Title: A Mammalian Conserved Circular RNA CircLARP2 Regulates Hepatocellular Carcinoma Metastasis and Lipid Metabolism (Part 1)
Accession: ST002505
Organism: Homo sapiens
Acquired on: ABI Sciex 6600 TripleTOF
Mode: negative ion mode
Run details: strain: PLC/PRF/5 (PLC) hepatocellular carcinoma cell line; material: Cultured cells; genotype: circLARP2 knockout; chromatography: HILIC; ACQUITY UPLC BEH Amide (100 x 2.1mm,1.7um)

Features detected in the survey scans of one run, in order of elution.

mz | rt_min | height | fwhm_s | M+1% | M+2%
233.154 | 0.33 | 3.2e3 | 13 | - | -
664.072 | 0.33 | 2.4e3 | 3 | 36 | -
100.946 | 0.34 | 5.9e3 | 3 | - | -
239.068 | 0.34 | 3.0e3 | 3 | - | -
491.283 | 0.34 | 2.7e3 | 3 | - | -
82.954 | 0.34 | 2.5e3 | 3 | - | -
235.099 | 0.34 | 1.9e3 | 4 | - | -
221.085 | 0.34 | 1.8e3 | 4 | - | -
196.014 | 0.34 | 1.0e3 | 6 | - | -
283.111 | 0.35 | 7.6e3 | 4 | - | -
692.126 | 0.35 | 4.7e3 | 3 | - | -
172.142 | 0.35 | 1.1e3 | 6 | - | -
248.988 | 0.36 | 8.8e3 | 4 | - | -
259.955 | 0.36 | 6.3e3 | 3 | - | -
215.037 | 0.36 | 4.0e3 | 5 | - | -
459.292 | 0.36 | 3.8e3 | 2 | - | -
230.999 | 0.36 | 3.1e3 | 2 | - | -
215.076 | 0.36 | 2.5e3 | 4 | - | -
349.242 | 0.36 | 2.5e3 | 4 | - | -
220.144 | 0.36 | 1.7e3 | 5 | - | -
329.143 | 0.36 | 1.4e3 | 5 | - | -
188.010 | 0.37 | 9.0e3 | 4 | - | -
107.049 | 0.37 | 6.5e3 | 4 | - | -
369.041 | 0.37 | 5.0e3 | 4 | - | -
271.986 | 0.37 | 3.4e3 | 4 | - | -
93.034 | 0.37 | 2.9e3 | 5 | - | -
365.236 | 0.37 | 2.4e3 | 3 | - | -
218.979 | 0.37 | 1.9e3 | 3 | - | -
129.055 | 0.37 | 1.7e3 | 6 | - | -
199.007 | 0.37 | 1.4e3 | 5 | - | -
211.037 | 0.37 | 1.1e3 | 5 | - | -
213.149 | 0.38 | 9.1e3 | 4 | - | -
350.123 | 0.38 | 8.0e3 | 3 | - | -
203.001 | 0.38 | 7.8e3 | 7 | - | -
272.058 | 0.38 | 5.8e3 | 6 | - | -
258.043 | 0.38 | 4.0e3 | 5 | - | -
197.020 | 0.38 | 3.8e3 | 5 | - | -
409.263 | 0.38 | 3.4e3 | 3 | - | -
338.057 | 0.38 | 2.9e3 | 5 | - | -
347.152 | 0.38 | 2.4e3 | 4 | - | -
